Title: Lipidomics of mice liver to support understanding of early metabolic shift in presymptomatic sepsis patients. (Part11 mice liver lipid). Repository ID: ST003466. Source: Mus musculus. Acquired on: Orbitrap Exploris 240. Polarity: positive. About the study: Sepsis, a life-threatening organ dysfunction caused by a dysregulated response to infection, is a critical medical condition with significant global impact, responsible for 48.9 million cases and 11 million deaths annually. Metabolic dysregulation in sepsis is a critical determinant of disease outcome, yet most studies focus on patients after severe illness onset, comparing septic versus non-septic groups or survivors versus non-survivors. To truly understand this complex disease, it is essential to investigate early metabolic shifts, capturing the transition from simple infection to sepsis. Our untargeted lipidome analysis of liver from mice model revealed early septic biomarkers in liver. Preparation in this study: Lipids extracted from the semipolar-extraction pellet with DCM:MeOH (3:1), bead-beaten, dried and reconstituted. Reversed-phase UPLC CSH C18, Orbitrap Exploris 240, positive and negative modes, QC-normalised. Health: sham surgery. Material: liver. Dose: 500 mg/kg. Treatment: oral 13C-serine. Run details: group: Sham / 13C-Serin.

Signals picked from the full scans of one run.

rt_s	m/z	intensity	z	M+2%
867	1071.330	1.1e6	1	55
867	1070.328	1.0e6	-	-
867	1409.409	4.4e5	-	-
867	220.935	2.4e5	-	-
867	1395.397	2.2e5	-	-
867	724.041	1.4e5	-	-
869	569.434	3.9e5	1	18
869	590.551	1.6e5	-	-
869	626.591	1.5e5	-	-
870	699.681	1.7e5	-	-
873	1324.322	2.8e5	-	-
873	906.259	8.0e5	1	72
873	651.648	3.2e5	1	-
873	962.320	2.3e5	1	-
873	547.449	2.2e5	-	-
873	673.630	2.0e5	1	-
873	680.619	1.3e5	-	-
874	525.464	1.1e6	1	-
874	227.180	4.9e5	-	-
874	650.645	4.7e5	-	-
874	1267.263	4.4e5	-	-
874	1071.908	4.2e5	1	28
874	563.422	3.2e5	1	-
874	681.483	3.1e5	-	-
874	659.559	2.7e5	-	-
874	684.612	2.1e5	-	-
874	654.603	1.9e5	1	-
874	241.195	1.7e5	-	-
874	661.538	1.6e5	-	-
874	716.522	1.6e5	-	-
874	523.451	1.3e5	-	-
874	201.164	9.5e5	1	-
874	549.507	4.9e5	1	-
874	682.598	3.6e5	1	-
874	1325.322	2.4e5	1	-
874	738.660	2.0e5	-	-
874	591.496	1.4e5	-	-
874	214.172	1.4e5	-	-
874	798.263	1.4e5	-	-
874	662.497	1.3e5	-	-
874	811.603	1.3e5	-	-
875	1244.436	1.4e6	1	-
875	708.614	4.3e5	1	27
875	1217.403	3.7e5	1	46
875	1230.405	3.3e5	1	73
875	1216.402	3.0e5	-	-
875	1229.401	2.5e5	-	-
875	1322.321	2.4e5	1	-
875	624.629	2.1e5	1	-
875	890.320	1.8e5	1	-
875	713.649	1.3e5	-	-
876	764.676	3.0e5	1	-
876	713.569	1.9e5	1	-
876	268.219	1.6e5	-	-
876	475.415	1.5e5	-	-
876	790.587	1.3e5	-	-
876	1206.301	3.5e5	1	72
876	734.629	2.2e5	1	-
876	1262.365	1.9e5	1	86
876	790.692	1.7e5	-	-
876	739.586	1.3e5	-	-
877	662.646	3.1e5	1	-
877	684.627	3.0e5	1	22
877	550.475	2.7e5	1	-
877	1204.313	1.7e5	1	-
877	735.735	1.4e5	1	-
878	569.434	3.0e5	1	-
879	709.718	1.2e6	1	21
879	618.619	9.9e5	1	18
879	674.585	4.4e5	1	23
879	695.704	1.9e5	1	-
880	760.646	2.3e5	1	-
880	1498.465	8.2e5	1	-
880	1484.432	5.1e5	1	-
880	1470.427	5.1e5	1	-
880	1464.332	3.2e5	1	87
880	278.893	2.6e5	-	-
880	1483.428	2.5e5	-	-
880	1463.328	1.8e5	-	-
881	1418.276	1.4e5	1	54
884	1144.347	5.0e5	1	-
884	925.689	1.3e5	-	-
885	1008.364	2.9e5	1	80
885	951.704	2.2e5	1	47
885	909.716	1.8e5	1	-
885	904.760	1.8e5	1	-
885	847.292	1.4e5	-	-
886	1272.128	1.3e6	1	41
886	607.566	9.8e5	1	11
886	684.650	7.5e5	1	13
886	670.634	6.2e5	1	-
886	930.775	3.9e5	1	39
886	715.544	3.8e5	1	19
886	341.305	3.6e5	-	-
886	698.666	3.5e5	1	-
886	935.731	3.3e5	1	24
886	625.577	1.7e5	1	-
886	732.542	1.5e5	-	-
886	710.527	1.4e5	-	-
886	846.292	1.4e5	-	-
886	848.291	1.4e5	-	-
886	777.516	1.4e5	-	-
886	783.532	1.4e5	-	-
886	926.690	1.3e5	-	-
886	986.838	1.8e5	1	-
886	705.517	1.7e5	1	-
887	694.635	2.2e5	1	-
888	673.575	2.9e5	-	-
888	668.619	2.6e5	1	-
890	786.660	3.2e5	1	23
890	1208.292	2.2e5	-	-
890	908.791	2.0e5	1	-
890	791.620	1.7e5	1	-
890	1369.184	1.3e5	1	72
890	1319.456	6.5e5	1	84
890	1318.455	4.9e5	-	-
890	802.389	2.9e5	1	-
890	1304.421	2.8e5	1	76
890	1323.325	1.9e5	-	-
890	1303.418	1.8e5	-	-
890	807.589	1.7e5	1	56
890	913.747	1.6e5	1	-
890	1290.414	1.4e5	1	106
890	565.603	1.3e5	-	-
891	1458.232	1.6e5	1	-
891	1325.322	1.5e5	1	-
891	538.475	1.3e5	-	-
892	269.226	4.2e5	1	-
892	725.606	1.5e5	-	-
893	688.601	5.6e5	1	23
893	981.279	4.5e5	1	48
893	980.279	4.2e5	-	-
893	689.569	1.7e5	-	-
894	632.634	1.2e6	1	20
894	684.614	3.1e5	-	-
894	709.719	3.1e5	1	18
895	833.603	1.3e5	-	-
895	812.674	1.3e5	-	-
896	753.546	4.1e5	1	23
896	1420.170	1.5e5	1	-
896	732.617	8.6e5	1	13
896	800.716	4.8e5	1	23
896	786.701	4.0e5	1	-
896	757.648	4.0e5	-	-
896	1308.217	3.1e5	1	-
896	760.644	1.6e5	-	-
896	1364.281	1.4e5	1	-
896	912.765	1.3e5	-	-
898	812.653	6.7e5	-	-
898	834.585	2.0e5	-	-
898	701.193	1.3e5	-	-
899	1218.365	2.8e5	1	-
900	736.644	2.3e5	1	-
900	1464.991	1.7e5	1	-
900	741.601	1.6e5	1	-
901	888.707	2.3e5	1	-
901	620.707	1.9e5	1	-
901	909.637	1.4e5	1	-
901	893.664	1.3e5	-	-
902	762.660	3.8e5	1	26
902	767.616	1.9e5	-	-
902	937.747	1.7e5	1	-
902	1082.383	2.2e5	1	89
902	932.791	2.0e5	1	-
902	1399.268	1.5e5	1	-
903	664.660	1.8e5	1	-
903	906.775	1.5e5	1	-
903	686.644	1.4e5	-	-
904	795.629	9.6e5	1	21
904	1393.473	4.8e5	1	85
904	1392.473	3.1e5	-	-
904	809.605	2.9e5	1	-
904	839.670	2.1e5	-	-
904	1378.441	1.9e5	1	58
904	859.622	1.7e5	1	-
904	964.738	1.6e5	-	-
904	782.082	1.6e5	-	-
905	853.681	2.1e5	-	-
905	920.311	1.7e5	1	81
906	793.631	2.9e5	-	-
906	912.768	1.4e5	-	-
906	917.721	1.6e5	-	-
908	552.490	5.2e5	1	-
908	1414.975	1.6e5	1	-
909	940.738	3.2e5	1	-
909	945.694	2.0e5	1	-
909	961.668	1.8e5	-	-
910	1491.012	1.7e5	1	-
910	919.679	1.7e5	-	-
910	1468.925	1.7e5	-	-
910	1011.683	1.3e5	-	-
910	1445.945	5.2e5	1	46
910	819.648	4.1e5	1	-
910	835.621	3.8e5	1	-
910	1054.297	3.4e5	1	97
910	1423.965	2.9e5	1	-
910	818.721	1.8e5	1	-
910	990.757	1.8e5	1	-
911	762.660	2.9e5	1	-
911	914.724	2.4e5	1	-
912	869.664	4.6e5	1	20
912	844.738	4.4e5	1	-
912	794.635	2.0e5	-	-
912	740.676	1.6e5	1	-
912	864.708	1.2e6	1	-
912	788.677	1.2e6	1	20
912	814.692	9.3e5	1	-
912	757.649	7.7e5	-	-
912	890.723	6.8e5	1	-
912	920.771	5.9e5	1	-
912	870.754	5.0e5	1	29
912	906.755	4.4e5	1	-
912	885.637	4.1e5	1	-
912	936.822	3.9e5	1	25
912	838.692	2.8e5	1	-
912	830.725	2.7e5	1	-
912	1487.931	2.6e5	1	62
912	932.769	2.5e5	1	-
912	992.885	2.5e5	1	-
912	947.790	2.5e5	-	-
912	236.168	1.4e5	-	-
912	789.574	1.4e5	-	-
913	892.738	7.1e5	1	-
913	842.719	5.8e5	1	-
913	1493.937	5.2e5	1	58
913	599.504	4.7e5	1	-
913	760.647	3.7e5	1	-
913	856.738	3.6e5	1	25
913	675.591	2.7e5	1	-
913	919.757	2.6e5	-	-
913	670.634	2.6e5	1	-
913	710.395	2.5e5	1	-
913	964.853	2.5e5	1	-
913	1293.384	2.2e5	1	83
913	944.764	2.2e5	-	-
913	916.794	1.8e5	1	-
913	1292.385	1.7e5	-	-
913	691.564	1.5e5	-	-
913	942.746	1.4e5	-	-
913	731.535	1.4e5	-	-
913	888.764	1.3e5	1	-
913	839.624	1.3e5	-	-
913	569.420	1.3e5	-	-
913	944.826	1.3e5	1	-
913	372.244	1.6e5	-	-
913	811.606	1.3e5	-	-
914	882.754	3.1e5	-	-
914	779.246	1.5e5	-	-
915	914.781	2.4e5	1	-
915	843.245	2.2e5	-	-
915	842.246	2.0e5	-	-
915	906.849	2.0e5	-	-
915	919.742	1.8e5	-	-
915	970.843	1.8e5	1	-
916	840.707	1.1e6	1	-
916	966.755	9.4e5	1	-
916	861.636	6.4e5	1	-
916	987.683	5.6e5	1	-
916	1493.022	5.2e5	1	-
916	1466.493	2.6e5	1	-
916	994.787	2.4e5	1	-
916	883.758	2.2e5	-	-
916	1008.799	2.0e5	1	-
916	912.760	1.3e5	-	-
917	1410.430	1.4e6	1	-
917	845.663	7.5e5	1	-
917	971.710	5.7e5	1	32
917	896.770	5.6e5	1	-
917	869.740	2.3e5	-	-
917	1023.820	2.2e5	1	-
917	1452.460	1.4e5	1	98
917	895.679	3.4e5	1	-
917	1157.402	1.8e5	1	-
917	1016.772	1.7e5	1	-
917	1037.700	1.4e5	1	-
917	1156.403	1.3e5	-	-
918	911.655	3.2e5	1	-
919	712.645	2.7e5	1	-
919	921.695	1.5e6	1	26
919	937.668	1.4e6	1	32
919	972.802	9.3e5	1	26
919	958.787	4.6e5	1	28
919	717.600	1.7e5	1	-
920	768.708	1.8e5	-	-
922	994.330	1.4e5	1	101
923	888.765	1.8e5	1	-
923	764.676	5.5e5	1	21
923	769.632	3.0e5	1	21
923	820.737	3.0e5	1	28
923	806.722	1.3e5	-	-
924	1048.834	8.4e5	1	29
924	1034.818	7.6e5	1	34
924	1020.801	6.3e5	1	43
924	919.736	2.4e5	-	-
924	1447.962	2.2e5	1	-
924	785.608	1.7e5	1	-
925	947.710	1.2e6	1	26
925	963.684	1.1e6	1	35
925	998.817	7.0e5	1	32
925	1443.006	6.1e5	1	45
925	878.255	4.9e5	2	-
925	914.782	3.0e5	1	-
925	1367.404	1.3e5	1	100
925	866.723	1.2e6	1	-
925	790.692	1.1e6	1	27
925	871.679	6.5e5	1	-
925	984.801	6.4e5	1	-
925	970.786	6.3e5	1	-
925	795.648	6.2e5	1	20
925	887.652	5.8e5	1	-
925	832.739	3.9e5	1	-
925	811.622	3.8e5	1	25
925	908.769	3.1e5	-	-
925	1130.317	2.9e5	1	34
925	1128.315	2.3e5	1	-
925	739.887	1.3e5	-	-
925	769.562	1.3e5	-	-
926	1473.976	9.7e5	1	47
926	846.753	7.1e5	1	20
926	1451.995	4.0e5	1	53
926	1495.949	2.0e5	1	42
927	837.637	1.3e6	1	26
927	844.734	9.6e5	1	-
927	858.755	9.3e5	1	20
927	1495.040	2.4e5	1	35
927	857.733	1.9e5	-	-
927	648.738	1.6e5	-	-
928	1484.449	7.1e5	1	-
928	934.785	4.8e5	-	-
928	623.002	1.7e5	2	-
929	890.723	2.3e5	1	-
931	1050.849	2.9e5	1	-
932	989.699	1.3e6	1	36
932	973.726	1.3e6	1	31
932	994.786	8.8e5	1	-
932	1024.832	7.9e5	1	-
932	996.799	7.1e5	1	-
932	999.741	5.1e5	1	-
932	1015.715	4.2e5	1	38
932	1022.816	2.1e5	1	-
932	1036.832	2.0e5	1	-
933	863.652	1.1e6	1	28
933	1010.816	4.2e5	1	35
933	840.125	1.4e5	-	-
933	884.770	7.2e5	1	-
933	998.815	5.5e5	1	-
933	909.767	3.2e5	-	-
934	942.754	1.1e6	1	-
934	947.711	6.7e5	-	-
934	963.684	5.3e5	1	-
934	481.413	3.1e5	-	-
934	778.916	2.0e5	-	-
935	915.764	1.2e6	2	-
935	897.695	1.1e6	1	-
935	913.668	1.1e6	1	-
935	915.264	6.5e5	-	-
935	245.100	1.9e5	-	-
935	919.262	1.9e5	-	-
935	935.786	3.5e5	-	-
936	804.707	1.9e5	-	-
936	607.458	1.5e5	-	-
937	750.555	2.1e5	1	-
937	817.275	1.4e5	-	-
937	960.801	1.4e6	1	-
937	203.086	4.2e5	-	-
937	832.505	1.9e5	-	-
937	767.563	1.7e5	-	-
937	521.328	1.7e5	-	-
937	748.547	1.6e5	-	-
937	1069.350	1.5e5	1	-
937	584.473	1.5e5	-	-
937	661.493	1.4e5	-	-
937	1068.348	1.4e5	-	-
937	700.427	1.4e5	-	-
937	765.572	1.3e5	-	-
938	1014.847	4.0e5	1	-
938	959.785	2.3e5	-	-
938	1034.680	2.2e5	1	-
938	1205.331	2.0e5	-	-
938	835.678	2.0e5	-	-
938	958.786	1.9e5	-	-
938	1445.023	1.9e5	1	-
938	836.957	1.9e5	-	-
938	587.367	1.7e5	-	-
938	1103.302	1.7e5	-	-
938	658.510	1.6e5	-	-
938	609.380	1.5e5	-	-
938	419.316	1.4e5	-	-
938	662.498	1.3e5	-	-
939	985.795	5.5e5	-	-
939	830.724	4.4e5	1	-
939	1475.992	3.3e5	1	45
939	1028.863	2.6e5	1	-
939	1202.334	2.6e5	1	-
939	1018.721	2.5e5	-	-
939	558.422	1.8e5	-	-
939	788.478	1.7e5	-	-
939	744.453	1.3e5	-	-
939	817.944	1.3e5	-	-
939	1471.037	9.2e5	1	48
